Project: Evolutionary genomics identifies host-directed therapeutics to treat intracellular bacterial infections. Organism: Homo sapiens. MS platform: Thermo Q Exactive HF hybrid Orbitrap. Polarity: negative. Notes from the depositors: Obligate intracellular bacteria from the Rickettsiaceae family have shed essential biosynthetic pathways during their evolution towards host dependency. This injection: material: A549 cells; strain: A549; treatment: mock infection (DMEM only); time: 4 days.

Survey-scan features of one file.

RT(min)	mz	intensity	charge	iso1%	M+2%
5.79	1498.0662	3.8e5	1	85	-
5.79	509.3765	3.0e5	-	-	-
5.79	625.5066	2.1e5	-	-	-
5.80	828.6147	1.2e6	1	60	-
5.80	875.6030	4.3e5	1	83	-
5.80	1222.9356	3.3e5	1	56	-
5.80	1236.8036	2.9e5	-	-	-
5.80	800.3193	2.8e5	-	-	-
5.81	533.4221	1.6e6	1	40	-
5.81	814.5993	1.0e6	1	57	-
5.81	1538.1399	8.8e5	1	79	41
5.81	798.3678	3.0e5	-	-	-
5.81	826.5607	2.9e5	-	-	-
5.81	474.4239	2.5e5	-	-	-
5.81	786.3033	2.5e5	-	-	-
5.81	437.2908	2.2e5	-	-	-
5.82	1552.1541	1.0e6	1	98	58
5.82	1509.1103	8.2e5	1	69	-
5.82	280.2363	1.8e5	-	-	-
5.83	776.5847	1.1e6	-	-	-
5.83	800.5459	2.3e5	-	-	-
5.83	267.2331	1.9e5	-	-	-
5.84	916.6023	1.0e6	-	-	-
5.84	1508.1064	9.0e5	-	-	-
5.85	817.5605	5.2e5	-	-	-
5.85	773.5327	4.8e5	-	-	-
5.85	683.4911	3.6e5	-	-	-
5.85	221.1542	2.6e5	-	-	-
5.85	765.5857	2.5e5	-	-	-
5.85	745.5588	1.4e6	1	29	-
5.85	1567.1632	9.9e5	-	-	-
5.85	723.4795	3.3e5	-	-	-
5.86	866.5926	7.3e5	1	77	-
5.86	821.5651	5.4e5	-	-	-
5.86	722.5527	4.8e5	-	-	-
5.87	1561.1527	1.2e6	1	84	58
5.87	1484.1021	8.6e5	1	94	-
5.87	1458.0908	7.9e5	-	-	-
5.87	769.5480	5.3e5	-	-	-
5.87	698.8569	3.4e5	-	-	-
5.87	1511.1247	3.0e5	-	-	-
5.87	917.6048	2.9e5	-	-	-
5.88	1501.1033	4.6e5	-	-	-
5.88	754.5393	1.0e6	1	41	-
5.88	764.5243	7.9e5	-	-	-
5.88	554.5159	5.5e5	-	-	-
5.88	1582.1816	5.5e5	-	-	-
5.88	818.1781	5.1e5	3	203	-
5.88	699.5542	4.7e5	-	-	-
5.89	1459.0948	7.7e5	1	57	-
5.90	301.7874	1.5e6	-	-	-
5.91	891.5980	4.1e5	-	-	-
5.91	1590.1696	1.5e6	1	105	56
5.91	1236.0253	1.3e6	1	83	34
5.91	853.6176	7.4e5	-	-	-
5.91	1248.0260	7.1e5	1	80	-
5.91	1500.0993	5.4e5	-	-	-
5.91	1587.1669	4.3e5	1	109	77
5.91	687.5174	3.0e5	-	-	-
5.92	1278.0354	1.3e6	1	88	31
5.92	620.5379	8.3e5	-	-	-
5.92	1328.0501	6.8e5	-	-	-
5.92	1262.0398	5.9e5	-	-	-
5.92	1289.0573	5.0e5	-	-	-
5.92	851.5925	2.9e5	-	-	-
5.92	847.5773	2.2e5	-	-	-
5.93	713.2901	1.3e6	1	38	-
5.93	879.6318	3.7e5	-	-	-
5.93	601.5073	3.3e5	-	-	-
5.93	1577.1376	3.0e5	-	-	-
5.93	621.5198	2.8e5	-	-	-
5.94	572.4822	1.7e6	1	41	32
5.94	770.5713	1.1e6	-	-	-
5.94	1526.1171	6.2e5	1	90	-
5.94	313.0787	2.7e5	-	-	-
5.94	790.5946	1.0e6	1	41	-
5.94	894.6255	1.0e6	1	37	-
5.94	1553.1368	4.0e5	-	-	-
5.94	686.2707	3.9e5	-	-	-
5.94	881.6126	3.2e5	-	-	-
5.94	811.5988	2.0e5	-	-	-
5.95	696.2996	6.6e5	1	39	-
5.95	1274.0404	3.9e5	-	-	-
5.95	223.0279	3.0e5	-	-	-
5.95	283.2557	2.1e5	-	-	-
5.96	625.5164	2.8e5	-	-	-
5.96	277.2173	2.0e5	-	-	-
5.96	814.5986	1.6e6	1	56	-
5.96	1286.0408	1.5e6	1	78	-
5.96	650.4985	1.4e6	1	41	-
5.96	771.5737	6.4e5	-	-	-
5.96	1552.1319	4.6e5	-	-	-
5.96	926.6121	2.7e5	-	-	-
5.96	596.2600	2.7e5	-	-	-
5.96	269.2488	1.9e5	-	-	-
5.97	691.5127	1.5e6	1	28	-
5.97	1534.1226	7.5e5	1	97	62
5.97	1304.0520	6.3e5	1	88	53
5.97	597.4740	4.4e5	-	-	-
5.97	1263.0436	4.4e5	-	-	-
5.97	1275.0446	2.9e5	-	-	-
5.97	912.5962	2.7e5	1	57	-
5.97	570.5106	2.6e5	-	-	-
5.97	575.4830	2.4e5	-	-	-
5.97	1312.0588	2.0e5	-	-	-
5.97	882.6217	1.7e5	-	-	-
5.98	776.5501	7.0e5	-	-	-
5.98	822.4052	3.7e5	-	-	-
5.98	1508.1042	2.7e5	1	91	-
5.99	381.3739	1.3e6	1	32	-
5.99	836.4206	3.0e5	-	-	-
5.99	365.3423	2.4e5	-	-	-
5.99	800.5592	5.5e5	-	-	-
5.99	1254.0370	5.0e5	1	82	-
5.99	407.3895	3.5e5	-	-	-
5.99	572.4328	3.2e5	1	42	-
5.99	791.6323	2.4e5	-	-	-
6.00	566.5158	5.0e5	1	43	-
6.00	816.6122	3.8e5	-	-	-
6.00	1511.1245	3.3e5	1	74	-
6.00	581.5372	2.5e5	-	-	-
6.00	563.5162	2.5e5	-	-	-
6.00	762.5449	2.4e5	-	-	-
6.01	460.3470	7.3e5	-	-	-
6.01	792.5799	6.5e5	1	49	-
6.01	638.3328	6.0e5	1	48	-
6.01	824.4207	4.0e5	-	-	-
6.01	876.6139	3.7e5	1	65	-
6.01	1561.1334	1.8e5	-	-	-
6.02	838.4347	3.7e5	-	-	-
6.02	1452.8959	1.9e5	-	-	-
6.02	339.3268	1.8e5	-	-	-
6.02	812.5825	1.3e6	1	57	-
6.02	1484.1017	3.2e5	-	-	-
6.02	802.5632	2.5e5	-	-	-
6.03	1502.1169	1.2e6	1	107	47
6.03	1476.1025	5.5e5	1	65	39
6.03	862.5989	3.0e5	-	-	-
6.03	720.5365	2.5e5	-	-	-
6.03	809.5831	2.2e5	-	-	-
6.03	1466.0592	2.2e5	1	126	-
6.03	689.5369	1.9e5	-	-	-
6.03	901.6203	1.8e5	-	-	-
6.04	798.3679	7.6e5	1	41	-
6.04	784.3527	6.7e5	1	34	-
6.04	1442.0615	3.3e5	1	92	50
6.04	786.6111	2.4e5	-	-	-
6.04	416.0220	2.1e5	-	-	-
6.04	1560.1336	2.0e5	-	-	-
6.04	706.3411	1.8e5	-	-	-
6.05	1434.0545	1.1e6	1	89	47
6.05	781.3526	3.4e5	-	-	-
6.05	760.5155	3.1e5	-	-	-
6.05	798.5289	2.5e5	-	-	-
6.05	703.5523	2.3e5	-	-	-
6.05	1528.1299	6.0e5	1	98	47
6.05	624.4928	4.1e5	-	-	-
6.05	256.0830	2.3e5	-	-	-
6.05	610.4775	2.0e5	-	-	-
6.05	508.3761	1.9e5	-	-	-
6.06	719.5342	1.5e6	-	-	-
6.06	917.6149	1.4e6	1	60	24
6.06	852.6136	9.3e5	-	-	-
6.06	853.6131	8.8e5	-	-	-
6.06	1461.0793	5.0e5	1	68	-
6.06	301.7968	4.0e5	-	-	-
6.06	859.6185	2.4e5	-	-	-
6.06	672.4158	1.8e5	-	-	-
6.06	1249.8154	1.8e5	-	-	-
6.07	622.5426	1.5e6	1	38	11
6.07	839.6023	3.2e5	-	-	-
6.07	606.4726	2.8e5	-	-	-
6.07	1468.0692	2.2e5	1	93	-
6.07	459.3275	2.1e5	-	-	-
6.07	606.5299	2.0e5	-	-	-
6.07	331.2656	1.8e5	-	-	-
6.08	623.4900	1.3e6	-	-	-
6.08	608.5271	1.1e6	1	39	10
6.08	782.3715	9.1e5	-	-	-
6.08	1578.1484	4.1e5	-	-	-
6.08	562.5216	3.4e5	-	-	-
6.08	637.4697	2.5e5	-	-	-
6.08	619.4619	1.8e5	-	-	-
6.08	1460.0710	6.0e5	-	-	-
6.08	720.3348	5.2e5	1	45	-
6.08	591.5733	3.6e5	-	-	-
6.08	1492.0758	3.5e5	1	90	-
6.08	765.3578	3.3e5	-	-	-
6.08	1541.1356	2.4e5	-	-	-
6.08	1526.1167	2.2e5	-	-	-
6.09	1552.1317	9.0e5	1	93	76
6.09	766.1581	5.2e5	1	51	-
6.09	605.5277	4.2e5	-	-	-
6.09	1135.7194	3.2e5	-	-	-
6.09	418.3256	1.9e5	-	-	-
6.09	819.6384	1.8e5	-	-	-
6.10	768.3582	7.0e5	1	36	-
6.10	1518.0909	2.7e5	-	-	-
6.10	681.5671	2.5e5	-	-	-
6.10	639.5213	1.9e5	-	-	-
